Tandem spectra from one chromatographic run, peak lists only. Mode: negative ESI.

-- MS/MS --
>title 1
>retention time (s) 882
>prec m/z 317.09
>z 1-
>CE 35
peak_mz INTENSITY
298.96 152
275.00 63
270.84 103
258.93 68
257.01 250
248.86 93
239.01 306
220.98 199
218.92 86
202.99 472
197.04 280
178.92 844
167.00 341
160.83 304
156.14 68
154.90 810
151.03 70
137.02 290
125.06 77
112.99 999
110.93 518
101.02 193

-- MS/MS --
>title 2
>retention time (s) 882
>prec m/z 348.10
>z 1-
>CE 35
peak_mz INTENSITY
305.01 61
303.99 990
290.85 239
278.85 36
208.08 30
206.99 999

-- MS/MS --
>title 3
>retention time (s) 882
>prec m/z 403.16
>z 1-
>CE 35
peak_mz INTENSITY
386.17 82
385.12 313
359.03 31
356.92 29
333.82 24
241.15 28
222.88 54
180.01 96
179.02 999
162.08 63
161.08 604
149.15 133
142.93 44

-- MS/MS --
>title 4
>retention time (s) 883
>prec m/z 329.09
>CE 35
peak_mz INTENSITY
311.07 31
294.04 43
284.80 121
283.84 37
282.78 251
270.93 35
253.02 30
207.04 23
167.89 39
166.90 350
121.94 61
120.99 999

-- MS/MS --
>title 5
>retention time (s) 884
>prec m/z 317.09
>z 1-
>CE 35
peak_mz INTENSITY
299.85 69
298.99 87
275.07 106
258.98 97
256.94 233
248.92 83
238.91 351
220.88 253
202.93 488
196.86 237
178.95 891
166.97 211
160.91 315
154.99 796
151.01 70
143.08 105
136.92 364
124.93 113
112.87 999
111.02 491
100.98 243
96.94 59

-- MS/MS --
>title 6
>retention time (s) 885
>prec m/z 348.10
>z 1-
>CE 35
peak_mz INTENSITY
305.07 69
304.01 999
290.94 252
278.86 29
208.04 43
206.97 959

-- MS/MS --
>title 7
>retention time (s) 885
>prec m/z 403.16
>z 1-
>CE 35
peak_mz INTENSITY
386.09 67
385.07 307
382.46 21
365.78 26
359.88 21
358.74 34
357.13 52
333.88 38
319.04 21
242.04 40
241.18 58
222.95 26
180.05 95
178.98 999
163.12 21
162.08 70
161.11 730
149.10 158
143.05 79
133.01 32

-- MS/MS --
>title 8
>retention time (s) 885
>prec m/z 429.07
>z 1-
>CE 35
peak_mz INTENSITY
385.83 46
384.81 999
382.80 37
382.18 21

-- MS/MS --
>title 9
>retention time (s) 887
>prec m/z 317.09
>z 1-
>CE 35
peak_mz INTENSITY
298.91 97
275.02 125
258.94 41
257.01 281
239.02 286
220.94 184
204.59 45
202.87 519
196.99 270
179.01 772
166.88 315
160.80 342
154.87 827
152.96 49
151.07 46
143.01 68
136.94 322
127.02 41
125.01 128
112.95 999
110.89 527
100.99 193

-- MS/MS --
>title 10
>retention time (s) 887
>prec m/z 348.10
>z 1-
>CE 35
peak_mz INTENSITY
305.03 61
304.02 940
290.89 233
278.95 22
208.07 43
206.94 999

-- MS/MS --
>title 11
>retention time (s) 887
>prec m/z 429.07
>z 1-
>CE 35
peak_mz INTENSITY
385.87 30
384.77 999
382.89 31
382.26 26

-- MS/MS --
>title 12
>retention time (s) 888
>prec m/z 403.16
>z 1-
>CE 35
peak_mz INTENSITY
386.18 54
385.12 442
360.07 50
358.98 53
357.90 48
356.95 111
355.86 50
342.11 45
335.95 58
335.02 73
317.13 40
242.03 103
241.11 61
223.07 52
180.16 85
179.08 999
163.13 42
161.98 66
160.98 664
149.18 165
143.14 105
134.97 36

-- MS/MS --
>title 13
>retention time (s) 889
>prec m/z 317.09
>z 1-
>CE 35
peak_mz INTENSITY
298.75 125
274.92 129
258.71 47
257.01 232
249.16 50
238.92 326
220.93 198
220.18 47
203.01 559
196.96 294
180.02 68
178.91 775
166.87 287
160.89 342
154.90 834
137.00 289
135.11 37
124.97 127
112.94 999
110.90 532
100.91 196
96.97 50

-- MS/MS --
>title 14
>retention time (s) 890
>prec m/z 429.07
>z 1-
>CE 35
peak_mz INTENSITY
385.89 23
384.78 999
382.81 38

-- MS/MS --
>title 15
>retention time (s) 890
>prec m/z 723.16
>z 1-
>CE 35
peak_mz INTENSITY
705.13 31
678.73 48
677.75 92
676.87 194
676.15 154
675.07 118
663.30 26
655.96 32
654.32 52
653.52 101
642.19 30
580.21 40
407.78 32
374.20 33
373.22 27
361.33 26
360.65 108
359.11 88
350.98 28
318.26 47
317.60 29
316.93 999

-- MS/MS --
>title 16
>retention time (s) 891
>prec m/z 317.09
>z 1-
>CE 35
peak_mz INTENSITY
298.79 185
274.99 162
258.88 59
256.96 177
249.00 43
239.02 290
220.97 169
202.97 446
197.04 295
179.00 721
166.99 260
161.04 230
160.43 73
154.94 704
153.03 67
150.98 72
142.99 98
136.94 237
124.93 112
113.04 999
110.95 562
101.03 204

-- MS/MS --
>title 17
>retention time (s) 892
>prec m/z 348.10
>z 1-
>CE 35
peak_mz INTENSITY
305.10 63
304.01 948
302.91 24
290.86 255
278.83 29
208.01 42
206.95 999

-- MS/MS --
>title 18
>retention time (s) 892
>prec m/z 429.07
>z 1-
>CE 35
peak_mz INTENSITY
384.86 999
382.76 44

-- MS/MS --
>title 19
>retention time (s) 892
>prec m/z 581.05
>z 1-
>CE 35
peak_mz INTENSITY
552.44 23
537.00 90
536.09 42
534.95 413
534.03 130
532.73 120
518.94 29
512.98 42
512.11 65
510.99 62
500.23 39
499.18 30
495.69 50
490.81 38
464.17 23
452.07 23
387.07 29
360.70 144
359.08 31
337.16 37
316.94 999
218.80 51

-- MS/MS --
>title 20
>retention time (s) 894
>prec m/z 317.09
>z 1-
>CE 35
peak_mz INTENSITY
298.69 130
275.07 107
258.97 75
256.99 228
248.81 49
239.00 356
220.96 244
218.96 63
202.91 455
197.04 272
179.02 744
166.96 316
160.94 287
154.94 826
153.07 46
151.10 69
142.93 69
136.95 294
125.07 137
112.94 999
111.06 448
100.95 216

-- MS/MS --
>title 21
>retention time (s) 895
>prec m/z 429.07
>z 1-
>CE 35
peak_mz INTENSITY
385.97 40
384.87 999
384.22 65
382.89 47
381.98 25

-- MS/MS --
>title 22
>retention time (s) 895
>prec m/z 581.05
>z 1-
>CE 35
peak_mz INTENSITY
560.65 37
557.61 37
552.88 78
536.80 129
535.96 107
534.98 527
533.97 422
532.80 396
524.17 43
512.82 43
511.01 113
500.14 118
420.07 42
417.00 40
390.06 37
360.57 249
337.24 51
317.01 999
311.93 48
306.04 44
286.95 50
218.93 69

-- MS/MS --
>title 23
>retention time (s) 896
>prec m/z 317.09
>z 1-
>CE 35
peak_mz INTENSITY
298.78 277
275.08 88
260.85 75
258.87 138
257.03 295
248.84 133
238.92 240
220.92 299
218.96 89
202.98 514
196.89 319
178.89 698
167.02 246
160.94 229
154.92 673
153.01 69
151.05 64
137.03 319
124.91 140
112.93 999
110.92 422
100.88 243

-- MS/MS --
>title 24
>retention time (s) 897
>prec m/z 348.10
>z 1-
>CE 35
peak_mz INTENSITY
331.15 23
305.09 44
304.02 999
290.86 238
279.00 29
208.09 34
207.03 903

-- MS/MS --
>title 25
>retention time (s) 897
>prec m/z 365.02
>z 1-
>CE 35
peak_mz INTENSITY
348.04 52
346.86 297
328.85 22
321.91 135
320.94 999
319.20 56
318.20 40
285.03 68
277.09 26
211.85 42
210.93 646
154.05 64
152.89 626

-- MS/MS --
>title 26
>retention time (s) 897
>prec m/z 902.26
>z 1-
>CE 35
peak_mz INTENSITY
856.24 31
854.70 70
833.27 37
820.47 52
817.53 25
772.89 80
741.20 999
740.57 160
595.11 23
433.03 37
307.14 79
305.97 830
288.09 36

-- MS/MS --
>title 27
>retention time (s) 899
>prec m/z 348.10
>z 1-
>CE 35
peak_mz INTENSITY
305.10 66
303.99 999
303.06 27
290.82 253
278.88 45
208.06 51
207.00 918

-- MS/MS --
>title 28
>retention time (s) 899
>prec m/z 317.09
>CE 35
peak_mz INTENSITY
274.98 175
272.79 122
270.98 145
260.70 172
258.74 422
257.00 280
248.94 197
238.97 377
220.95 711
219.97 199
218.90 230
202.98 372
196.97 141
178.96 888
167.04 235
160.81 312
154.92 773
137.01 266
124.94 198
112.93 999
110.87 567
100.95 140

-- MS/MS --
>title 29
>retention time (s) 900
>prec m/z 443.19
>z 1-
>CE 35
peak_mz INTENSITY
425.15 262
407.10 175
400.15 188
398.80 519
397.75 152
396.76 554
387.23 86
374.90 303
373.97 252
358.88 91
352.94 257
348.03 91
288.85 208
281.18 157
237.14 137
222.95 245
221.81 234
220.95 999
219.86 232
219.02 431
218.38 106
160.92 95

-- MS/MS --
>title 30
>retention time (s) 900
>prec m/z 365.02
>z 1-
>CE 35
peak_mz INTENSITY
347.99 47
346.87 307
329.05 24
321.89 98
320.85 999
318.93 23
317.87 25
304.99 24
285.15 106
211.93 48
210.92 746
153.99 44
152.96 582
108.90 26

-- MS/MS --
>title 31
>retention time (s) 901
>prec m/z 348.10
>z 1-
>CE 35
peak_mz INTENSITY
305.10 45
303.96 999
290.84 212
278.96 32
207.99 40
206.93 912

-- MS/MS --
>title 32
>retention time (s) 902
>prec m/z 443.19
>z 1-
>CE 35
peak_mz INTENSITY
425.10 299
399.93 242
398.89 995
398.01 159
396.93 463
386.90 90
384.97 78
375.04 199
374.23 97
358.04 101
352.93 215
347.93 192
330.74 81
288.75 138
281.15 193
237.09 169
222.81 261
221.79 315
220.88 999
218.95 386
161.00 78
143.01 182

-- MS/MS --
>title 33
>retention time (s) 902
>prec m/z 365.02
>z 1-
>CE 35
peak_mz INTENSITY
347.95 50
347.00 337
322.02 140
320.95 999
319.82 22
319.01 35
286.06 22
285.03 68
280.88 27
212.03 27
210.97 680
153.97 67
152.97 639
109.00 27

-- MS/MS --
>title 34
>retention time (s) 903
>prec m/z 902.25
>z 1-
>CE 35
peak_mz INTENSITY
884.08 28
854.86 36
853.85 47
835.19 34
834.10 50
831.72 51
821.11 87
820.18 158
774.00 40
772.98 90
768.32 21
764.27 20
741.14 999
720.07 22
595.18 54
551.46 24
433.13 26
307.04 53
305.97 653
288.23 51
272.18 30
254.08 22

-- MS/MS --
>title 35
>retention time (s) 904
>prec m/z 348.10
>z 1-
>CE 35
peak_mz INTENSITY
305.15 58
304.03 999
290.97 224
278.96 33
207.96 52
207.02 885

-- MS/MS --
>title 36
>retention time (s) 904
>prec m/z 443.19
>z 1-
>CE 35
peak_mz INTENSITY
426.08 226
425.12 745
423.04 130
398.96 999
398.19 307
396.92 464
396.09 145
395.10 109
374.43 275
357.04 325
352.89 311
348.14 144
281.22 145
237.07 144
222.97 418
221.89 222
220.85 860
219.88 164
218.93 437
189.05 125
162.88 130
160.99 225

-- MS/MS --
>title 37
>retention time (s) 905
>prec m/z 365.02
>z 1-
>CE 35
peak_mz INTENSITY
347.93 61
346.91 328
321.91 144
320.91 999
319.89 26
318.96 35
285.12 100
211.98 47
210.95 729
154.02 38
152.93 575
108.02 27

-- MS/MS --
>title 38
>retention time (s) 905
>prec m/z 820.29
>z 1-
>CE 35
peak_mz INTENSITY
802.52 23
801.63 25
800.70 30
785.13 23
774.68 64
773.80 40
772.56 73
680.19 77
679.00 342
620.10 220
619.08 999
602.04 69
601.02 331
573.21 29
517.20 43
397.13 26
383.01 22
338.26 23
337.02 156
318.84 25
259.02 82
235.09 40

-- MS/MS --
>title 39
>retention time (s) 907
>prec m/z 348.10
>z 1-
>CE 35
peak_mz INTENSITY
305.02 58
303.99 957
290.88 233
278.97 38
210.98 22
208.11 37
206.96 999

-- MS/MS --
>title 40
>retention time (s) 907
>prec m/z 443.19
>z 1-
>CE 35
peak_mz INTENSITY
425.00 999
400.05 244
398.90 845
398.17 315
396.89 293
386.70 96
374.95 153
374.17 103
358.13 130
357.01 443
352.99 146
320.86 99
281.20 167
237.06 201
223.03 108
222.10 113
220.91 830
219.91 123
218.98 438
189.18 113
162.97 124
143.03 115

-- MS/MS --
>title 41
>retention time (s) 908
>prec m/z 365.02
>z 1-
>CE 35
peak_mz INTENSITY
348.03 43
347.03 463
322.03 141
320.89 999
285.17 58
211.97 37
210.91 746
154.01 43
152.91 611
107.96 24

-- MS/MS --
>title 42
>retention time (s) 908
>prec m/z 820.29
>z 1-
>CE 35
peak_mz INTENSITY
801.68 39
800.46 41
774.94 55
774.03 121
773.32 121
750.71 72
723.13 44
679.06 561
620.09 155
618.98 999
611.01 104
601.99 42
600.96 346
487.22 44
465.04 54
424.86 47
387.02 39
383.07 51
336.92 86
319.15 38
259.10 75
235.26 40

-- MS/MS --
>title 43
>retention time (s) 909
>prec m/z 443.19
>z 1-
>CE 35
peak_mz INTENSITY
426.08 164
425.15 999
400.00 71
398.93 486
397.82 108
396.83 222
396.03 129
386.94 57
384.30 50
374.83 97
357.08 380
352.92 102
288.97 56
281.04 185
237.00 90
222.88 114
221.86 75
220.98 384
220.13 89
219.01 245
162.80 98
143.04 89

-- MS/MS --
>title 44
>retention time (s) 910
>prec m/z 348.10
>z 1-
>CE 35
peak_mz INTENSITY
305.05 54
304.02 999
290.92 253
278.90 31
207.97 35
207.01 879

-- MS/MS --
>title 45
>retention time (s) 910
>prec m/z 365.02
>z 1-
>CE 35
peak_mz INTENSITY
347.94 56
346.95 379
321.91 156
320.87 999
318.90 27
318.09 26
286.00 23
285.05 103
212.04 32
210.93 703
153.95 31
152.88 592

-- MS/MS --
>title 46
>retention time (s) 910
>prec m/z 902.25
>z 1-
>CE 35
peak_mz INTENSITY
883.99 57
854.50 27
834.52 36
833.22 73
812.14 22
773.97 45
773.00 47
770.93 25
763.99 24
741.66 21
741.02 999
595.46 24
594.61 31
433.06 25
306.88 32
305.97 752
288.03 41
272.09 25

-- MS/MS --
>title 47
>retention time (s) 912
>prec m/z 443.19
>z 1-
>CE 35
peak_mz INTENSITY
426.05 146
425.06 999
423.14 38
399.89 78
398.93 318
396.94 127
395.72 66
374.81 57
358.17 60
357.12 370
352.80 49
281.06 65
237.14 71
222.83 80
221.98 62
220.94 228
219.90 35
219.07 108
189.17 55
179.01 47
161.05 39
130.98 34

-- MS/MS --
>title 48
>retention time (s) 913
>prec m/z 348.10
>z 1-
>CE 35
peak_mz INTENSITY
305.08 54
303.98 999
290.90 237
280.91 21
278.81 27
208.06 34
207.00 979

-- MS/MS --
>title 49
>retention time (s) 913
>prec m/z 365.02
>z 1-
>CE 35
peak_mz INTENSITY
348.00 62
346.86 449
321.87 105
320.90 999
319.83 30
319.04 28
285.09 123
211.91 44
210.92 872
203.04 24
154.03 33
153.04 609
108.93 23

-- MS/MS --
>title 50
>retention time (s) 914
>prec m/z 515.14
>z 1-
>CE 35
peak_mz INTENSITY
470.85 30
469.77 45
468.87 76
467.95 78
466.96 44
456.87 33
447.28 21
445.91 21
354.11 26
353.01 227
341.13 215
324.10 154
322.98 999
192.16 24
191.04 206
179.05 47
160.96 21

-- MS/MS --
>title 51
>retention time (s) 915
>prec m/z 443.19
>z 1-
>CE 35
peak_mz INTENSITY
426.07 205
425.05 999
398.99 270
397.72 64
396.94 117
395.97 67
386.89 31
374.77 50
358.01 54
356.98 381
353.02 99
339.23 70
306.18 29
237.14 67
222.82 75
221.90 58
220.79 276
219.05 208
189.15 26
179.02 33
160.98 76
143.02 56

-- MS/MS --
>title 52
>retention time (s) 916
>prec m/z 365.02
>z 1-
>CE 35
peak_mz INTENSITY
348.03 56
346.94 394
321.84 143
320.85 999
319.09 27
285.16 117
211.92 55
210.98 752
154.06 49
152.96 651
107.91 23

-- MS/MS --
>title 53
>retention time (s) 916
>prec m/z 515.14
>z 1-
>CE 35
peak_mz INTENSITY
470.11 28
469.17 52
468.12 125
467.15 113
447.88 29
446.98 42
394.97 21
353.95 29
352.94 275
341.00 222
324.02 150
323.03 999
191.07 250
178.93 60
161.04 36

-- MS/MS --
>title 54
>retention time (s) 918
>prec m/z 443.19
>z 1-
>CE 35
peak_mz INTENSITY
426.04 252
424.99 999
400.10 104
398.95 211
396.90 147
396.28 107
375.83 69
374.82 72
357.86 143
357.09 599
352.93 83
305.88 144
296.94 70
281.08 87
237.12 139
223.05 113
221.92 132
220.96 483
218.98 275
189.21 122
161.01 119
142.96 117

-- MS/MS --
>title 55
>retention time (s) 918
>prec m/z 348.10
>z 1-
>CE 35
peak_mz INTENSITY
305.14 66
304.05 999
302.95 25
290.88 240
278.89 28
210.97 21
208.07 30
207.02 998

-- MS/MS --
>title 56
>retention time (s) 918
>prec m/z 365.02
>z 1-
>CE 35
peak_mz INTENSITY
347.92 61
346.93 445
322.04 126
320.93 999
320.01 33
318.98 43
285.01 116
211.99 33
210.95 887
203.01 25
154.09 33
152.98 667
108.03 28

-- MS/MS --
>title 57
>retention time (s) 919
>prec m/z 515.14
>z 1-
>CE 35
peak_mz INTENSITY
469.94 26
469.11 57
468.07 106
467.10 91
447.06 35
354.10 37
353.06 215
342.03 31
341.08 206
324.12 181
323.05 999
191.08 292
179.00 59
160.92 23

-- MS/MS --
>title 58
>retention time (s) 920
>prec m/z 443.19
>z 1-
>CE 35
peak_mz INTENSITY
426.12 221
425.08 999
424.45 94
398.92 319
397.96 85
396.98 249
396.01 97
395.14 116
375.04 74
357.07 523
353.05 117
306.18 109
281.16 104
237.95 74
237.07 199
221.88 178
220.88 593
219.88 132
218.98 430
189.02 139
161.06 175
143.03 194

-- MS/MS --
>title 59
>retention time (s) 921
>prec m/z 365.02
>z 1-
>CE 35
peak_mz INTENSITY
348.04 46
346.92 451
321.94 151
320.94 999
320.01 49
318.93 22
284.96 95
211.85 52
210.93 806
203.15 32
153.96 53
152.90 690
107.95 26

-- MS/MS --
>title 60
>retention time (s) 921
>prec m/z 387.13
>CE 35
peak_mz INTENSITY
342.93 24
341.04 38
225.99 130
224.99 999
165.02 90
118.91 29

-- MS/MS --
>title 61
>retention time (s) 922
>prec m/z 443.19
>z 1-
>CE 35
peak_mz INTENSITY
425.96 186
425.05 951
398.89 218
398.01 184
396.99 418
396.13 120
395.14 100
386.85 186
357.07 337
352.83 279
281.14 348
237.14 405
222.92 195
220.76 999
219.06 504
190.17 118
189.14 169
178.89 202
162.95 122
161.01 360
143.03 197
131.13 171

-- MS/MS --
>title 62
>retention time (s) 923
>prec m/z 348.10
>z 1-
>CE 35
peak_mz INTENSITY
305.06 70
304.01 999
290.88 238
278.93 39
208.02 32
207.03 963

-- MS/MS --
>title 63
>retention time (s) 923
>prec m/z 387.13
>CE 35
peak_mz INTENSITY
340.96 27
226.08 116
225.04 999
164.94 75
118.96 23

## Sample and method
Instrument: Thermo Scientific LTQ FT
